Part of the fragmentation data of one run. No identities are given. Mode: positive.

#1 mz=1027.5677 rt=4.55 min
peak_mz & RA \\
215.1277 & 0.039 \\
216.1323 & 0.016 \\
251.0752 & 0.015 \\
259.1504 & 0.015 \\
304.2036 & 0.013 \\
330.2037 & 0.013 \\
348.2094 & 0.017 \\
392.1722 & 0.013 \\
453.2299 & 0.012 \\
555.2985 & 0.013 \\
560.1354 & 0.012 \\
600.6706 & 0.012 \\
771.3572 & 0.013 \\
839.4500 & 0.016 \\
840.2697 & 0.012 \\
1023.5189 & 0.012 \\
1023.6235 & 0.047 \\
1024.6052 & 0.019 \\
1025.4918 & 0.025 \\
1025.5463 & 0.018 \\
1025.6472 & 0.021 \\
1027.5638 & 1.000 \\

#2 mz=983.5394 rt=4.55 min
peak_mz & RA \\
122.0734 & 0.026 \\
145.0415 & 0.023 \\
161.1006 & 0.023 \\
215.1217 & 0.032 \\
347.1998 & 0.022 \\
404.1949 & 0.026 \\
414.0555 & 0.022 \\
461.9178 & 0.021 \\
479.2917 & 0.022 \\
488.2336 & 0.024 \\
530.2062 & 0.026 \\
530.3430 & 0.029 \\
541.2739 & 0.021 \\
673.3566 & 0.021 \\
683.3687 & 0.025 \\
705.3395 & 0.029 \\
979.5286 & 0.068 \\
979.5778 & 0.060 \\
980.6073 & 0.028 \\
981.5279 & 0.047 \\
981.5847 & 0.025 \\
983.5351 & 1.000 \\

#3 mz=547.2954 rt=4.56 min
peak_mz & RA \\
97.0995 & 0.054 \\
121.0738 & 0.051 \\
155.0902 & 0.038 \\
169.1161 & 0.037 \\
171.1008 & 0.065 \\
189.1112 & 0.057 \\
215.1269 & 0.386 \\
216.1339 & 0.051 \\
277.0954 & 0.038 \\
325.6659 & 0.049 \\
335.2227 & 0.050 \\
442.2514 & 0.048 \\
474.7669 & 0.037 \\
527.2919 & 0.104 \\
527.7975 & 0.052 \\
544.2827 & 0.233 \\
544.7899 & 0.151 \\
545.2846 & 0.183 \\
545.3323 & 0.138 \\
545.3881 & 0.038 \\
545.5981 & 0.038 \\
547.2916 & 1.000 \\

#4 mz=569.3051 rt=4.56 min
peak_mz & RA \\
85.0656 & 0.039 \\
89.0582 & 0.046 \\
121.0727 & 0.112 \\
133.0835 & 0.077 \\
142.1263 & 0.039 \\
171.0987 & 0.089 \\
173.1178 & 0.042 \\
189.1149 & 0.070 \\
191.1089 & 0.049 \\
199.1316 & 0.086 \\
215.1280 & 0.338 \\
216.1290 & 0.065 \\
246.1417 & 0.049 \\
265.1643 & 0.042 \\
540.8099 & 0.047 \\
549.3098 & 0.056 \\
566.3007 & 0.358 \\
566.3628 & 0.080 \\
566.7936 & 0.061 \\
567.2693 & 0.092 \\
567.3161 & 0.127 \\
569.3043 & 1.000 \\

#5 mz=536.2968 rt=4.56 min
peak_mz & RA \\
89.0601 & 0.294 \\
117.0900 & 0.150 \\
121.0766 & 0.159 \\
133.0875 & 0.206 \\
172.1040 & 0.144 \\
184.0667 & 0.141 \\
193.1192 & 0.141 \\
215.1279 & 0.732 \\
292.1632 & 0.135 \\
299.1460 & 0.135 \\
349.2223 & 0.141 \\
383.2416 & 0.185 \\
393.2191 & 0.206 \\
419.2378 & 0.153 \\
442.7399 & 0.188 \\
517.2597 & 0.156 \\
518.2850 & 0.259 \\
533.2979 & 1.000 \\
533.7802 & 0.138 \\
534.2639 & 0.162 \\
534.3160 & 0.391 \\
536.2975 & 0.212 \\

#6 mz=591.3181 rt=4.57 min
peak_mz & RA \\
121.0766 & 0.051 \\
125.0976 & 0.047 \\
135.0813 & 0.045 \\
166.0891 & 0.041 \\
169.1228 & 0.038 \\
171.1021 & 0.051 \\
199.1299 & 0.045 \\
215.1253 & 0.213 \\
216.1299 & 0.065 \\
227.1243 & 0.060 \\
227.1503 & 0.041 \\
245.1438 & 0.043 \\
277.0923 & 0.043 \\
303.1907 & 0.038 \\
486.2816 & 0.036 \\
563.3371 & 0.039 \\
571.3242 & 0.093 \\
588.3140 & 0.136 \\
588.3754 & 0.045 \\
588.8083 & 0.078 \\
589.3246 & 0.144 \\
591.3176 & 1.000 \\

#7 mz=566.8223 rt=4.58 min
peak_mz & RA \\
83.0846 & 0.141 \\
97.1018 & 0.163 \\
125.0937 & 0.124 \\
133.0850 & 0.405 \\
135.0400 & 0.101 \\
171.1022 & 0.156 \\
177.0565 & 0.129 \\
189.1099 & 0.274 \\
215.1269 & 1.000 \\
216.1275 & 0.201 \\
277.0931 & 0.101 \\
303.1871 & 0.095 \\
351.2175 & 0.113 \\
371.1494 & 0.147 \\
391.2316 & 0.101 \\
447.2656 & 0.090 \\
475.2794 & 0.094 \\
527.2963 & 0.095 \\
548.3325 & 0.113 \\
563.3722 & 0.509 \\
564.3719 & 0.397 \\
564.7953 & 0.111 \\

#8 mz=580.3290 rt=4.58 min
peak_mz & RA \\
81.0710 & 0.211 \\
89.0579 & 0.265 \\
155.1073 & 0.140 \\
187.1335 & 0.143 \\
199.1307 & 0.167 \\
215.1269 & 0.708 \\
216.1299 & 0.149 \\
255.1631 & 0.164 \\
293.1689 & 0.193 \\
337.1577 & 0.173 \\
349.2019 & 0.152 \\
437.2216 & 0.176 \\
453.2567 & 0.185 \\
486.2620 & 0.182 \\
486.7780 & 0.286 \\
562.3282 & 0.176 \\
568.8486 & 0.143 \\
576.8223 & 0.259 \\
577.2612 & 0.205 \\
577.3281 & 1.000 \\
577.8188 & 0.396 \\
578.3211 & 0.327 \\

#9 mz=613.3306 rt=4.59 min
peak_mz & RA \\
83.0860 & 0.027 \\
133.0842 & 0.053 \\
163.1158 & 0.025 \\
171.1004 & 0.050 \\
177.1077 & 0.030 \\
189.0944 & 0.026 \\
199.1297 & 0.040 \\
215.1274 & 0.168 \\
216.1307 & 0.051 \\
347.2092 & 0.035 \\
464.2606 & 0.025 \\
508.7852 & 0.026 \\
517.2979 & 0.029 \\
535.3138 & 0.032 \\
540.3013 & 0.028 \\
593.3398 & 0.059 \\
602.3626 & 0.027 \\
610.3154 & 0.111 \\
610.8243 & 0.116 \\
611.3190 & 0.119 \\
611.8276 & 0.047 \\
613.3312 & 1.000 \\

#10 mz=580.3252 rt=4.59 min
peak_mz & RA \\
89.0610 & 0.174 \\
125.0965 & 0.123 \\
167.0706 & 0.120 \\
169.1177 & 0.111 \\
187.1324 & 0.118 \\
189.1092 & 0.289 \\
215.1281 & 0.866 \\
216.1288 & 0.153 \\
265.1612 & 0.171 \\
309.1873 & 0.113 \\
486.2692 & 0.162 \\
486.7725 & 0.171 \\
518.2905 & 0.113 \\
562.3151 & 0.157 \\
571.3079 & 0.132 \\
571.8166 & 0.303 \\
576.8268 & 0.153 \\
577.3318 & 1.000 \\
577.6382 & 0.127 \\
577.8380 & 0.252 \\
578.3365 & 0.519 \\
580.3215 & 0.282 \\

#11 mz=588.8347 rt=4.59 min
peak_mz & RA \\
89.0607 & 0.112 \\
97.0994 & 0.086 \\
121.0744 & 0.113 \\
125.0945 & 0.071 \\
133.0839 & 0.103 \\
170.1145 & 0.067 \\
177.1097 & 0.093 \\
199.1345 & 0.106 \\
215.1268 & 1.000 \\
216.1223 & 0.128 \\
227.1300 & 0.077 \\
243.1406 & 0.077 \\
245.1343 & 0.075 \\
259.1527 & 0.129 \\
303.1736 & 0.103 \\
335.2176 & 0.060 \\
435.2599 & 0.072 \\
497.2935 & 0.095 \\
562.3156 & 0.074 \\
571.3273 & 0.072 \\
573.2946 & 0.061 \\
579.3326 & 0.072 \\

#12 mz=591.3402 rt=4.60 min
peak_mz & RA \\
89.0608 & 0.123 \\
121.0754 & 0.114 \\
125.0944 & 0.103 \\
171.0992 & 0.079 \\
177.1104 & 0.114 \\
187.1117 & 0.088 \\
189.1088 & 0.077 \\
199.1393 & 0.071 \\
213.1142 & 0.120 \\
215.1268 & 1.000 \\
216.1333 & 0.172 \\
227.1273 & 0.071 \\
233.0699 & 0.091 \\
259.1527 & 0.099 \\
303.1807 & 0.176 \\
347.2057 & 0.116 \\
571.8341 & 0.073 \\
573.3421 & 0.077 \\
588.3074 & 0.255 \\
588.8088 & 0.228 \\
589.2512 & 0.105 \\
589.3429 & 0.419 \\
